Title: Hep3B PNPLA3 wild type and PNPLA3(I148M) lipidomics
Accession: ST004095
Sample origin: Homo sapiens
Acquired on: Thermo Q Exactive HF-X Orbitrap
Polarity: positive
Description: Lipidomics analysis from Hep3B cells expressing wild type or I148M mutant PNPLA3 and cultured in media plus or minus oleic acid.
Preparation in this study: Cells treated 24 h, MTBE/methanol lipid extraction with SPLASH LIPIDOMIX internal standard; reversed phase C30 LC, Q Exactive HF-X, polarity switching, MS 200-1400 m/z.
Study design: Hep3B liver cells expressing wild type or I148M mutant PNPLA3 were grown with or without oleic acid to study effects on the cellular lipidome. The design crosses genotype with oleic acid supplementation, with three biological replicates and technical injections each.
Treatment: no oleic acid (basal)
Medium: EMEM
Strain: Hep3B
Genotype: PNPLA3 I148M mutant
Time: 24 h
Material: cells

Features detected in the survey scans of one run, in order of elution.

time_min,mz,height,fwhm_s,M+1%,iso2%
13.39,771.6350,1.2e6,11,52,-
13.39,1106.7555,9.7e5,8,63,-
13.39,820.6182,8.2e5,12,-,-
13.39,1332.8217,5.8e5,6,-,-
13.41,686.5738,1.5e6,7,47,-
13.41,1326.8619,8.4e5,5,86,-
13.41,1119.9145,7.1e5,5,85,-
13.42,558.5090,6.2e6,6,41,12
13.42,579.4382,4.5e6,6,43,-
13.42,523.4719,3.9e6,5,30,-
13.42,806.5682,2.7e6,11,58,-
13.42,691.5274,1.3e6,5,-,-
13.42,1309.8355,1.2e6,8,72,50
13.42,1098.9848,7.7e5,5,69,-
13.44,1129.9554,5.7e6,5,80,34
13.44,285.2423,4.1e6,7,22,-
13.44,848.6171,9.7e5,13,68,-
13.45,745.6216,7.1e6,14,50,13
13.45,986.7132,1.4e6,7,50,-
13.45,664.4575,1.3e6,73,-,-
13.45,1179.9716,6.1e5,4,-,-
13.45,1145.9294,5.5e5,4,-,-
13.47,1097.7669,7.1e5,8,-,-
13.47,846.5987,6.2e5,11,58,-
13.48,707.5408,1.6e6,61,-,-
13.48,338.3415,6.2e5,66,-,-
13.48,965.9126,6.0e5,27,-,-
13.50,1080.7398,3.3e6,8,61,29
13.50,1102.7222,7.6e5,7,45,-
13.50,688.5508,7.2e5,5,-,-
13.50,452.3944,7.0e5,67,-,-
13.50,585.4762,5.4e5,65,-,-
13.51,1205.9868,2.6e6,5,69,-
13.53,1155.9713,7.0e6,8,75,29
13.53,820.5835,5.7e6,8,51,-
13.53,605.4541,5.2e6,11,40,13
13.53,549.4875,5.2e6,8,41,7
13.53,655.4695,4.7e6,7,41,18
13.53,617.5139,2.7e6,5,42,-
13.53,361.2735,1.4e6,6,-,-
13.53,1151.0154,1.0e6,5,84,-
13.53,557.4455,5.5e5,17,-,-
13.54,311.2578,6.9e6,8,21,-
13.54,862.6312,3.6e6,17,60,-
13.54,1232.0014,1.7e6,8,83,36
13.54,1171.9457,6.7e5,6,-,-
13.54,287.2366,6.1e5,6,-,-
13.54,601.4718,5.7e5,64,-,-
13.54,567.4981,5.6e5,7,-,-
13.54,662.5348,5.6e5,6,-,-
13.54,269.2261,5.5e5,5,-,-
13.54,394.3526,5.2e5,53,-,-
13.54,1068.6865,5.2e5,5,51,-
13.56,339.2892,4.8e6,11,26,-
13.56,575.5029,3.1e6,7,-,-
13.56,643.5293,2.2e6,8,-,-
13.56,680.4799,1.2e6,86,-,-
13.56,1253.8093,1.1e6,6,69,-
13.56,672.5255,9.5e5,69,-,-
13.56,888.6474,5.5e5,26,-,-
13.57,1181.9864,4.8e6,9,82,37
13.57,780.5521,1.8e6,46,53,-
13.57,934.6372,7.7e5,5,-,-
13.57,1375.0744,7.7e5,22,77,-
13.57,593.5129,5.9e5,7,-,-
13.59,631.4697,5.0e6,8,38,12
13.59,681.4849,4.5e6,10,34,14
13.59,797.6534,3.5e6,22,57,17
13.59,524.5400,1.6e6,6,36,-
13.59,796.6190,1.0e6,27,-,-
13.59,214.3871,9.9e5,6,-,-
13.59,653.5495,6.9e5,7,-,-
13.59,541.4503,5.6e5,37,-,-
13.60,702.5421,4.0e6,12,45,-
13.60,792.5510,3.9e6,9,49,-
13.60,1208.0008,2.2e6,8,80,40
13.60,576.5070,1.4e6,7,-,-
13.60,1258.0174,9.2e5,8,90,-
13.60,1530.1466,8.3e5,7,-,-
13.60,644.5323,8.2e5,10,-,-
13.60,780.9412,6.7e5,16,-,-
13.60,1556.1607,6.7e5,11,-,-
13.60,1502.1150,6.7e5,7,99,81
13.60,1401.0879,6.5e5,10,105,61
13.60,754.4927,5.5e5,23,-,-
13.60,1197.9622,5.4e5,8,-,-
13.60,803.6635,5.0e5,21,-,-
13.62,629.5501,4.2e6,7,43,12
13.62,1132.7717,2.3e6,7,70,-
13.62,591.5345,2.0e6,10,51,-
13.62,1540.1326,1.1e6,5,90,63
13.62,812.5460,1.0e6,28,58,-
13.62,1582.1762,7.7e5,7,78,-
13.62,617.5503,7.1e5,8,-,-
13.62,1570.1757,6.6e5,9,74,56
13.63,754.5346,1.9e6,13,44,-
13.63,1544.1628,1.0e6,8,108,-
13.63,1389.0893,7.4e5,14,83,-
13.63,1564.1316,5.9e5,6,-,-
13.63,1149.7979,5.8e5,6,-,-
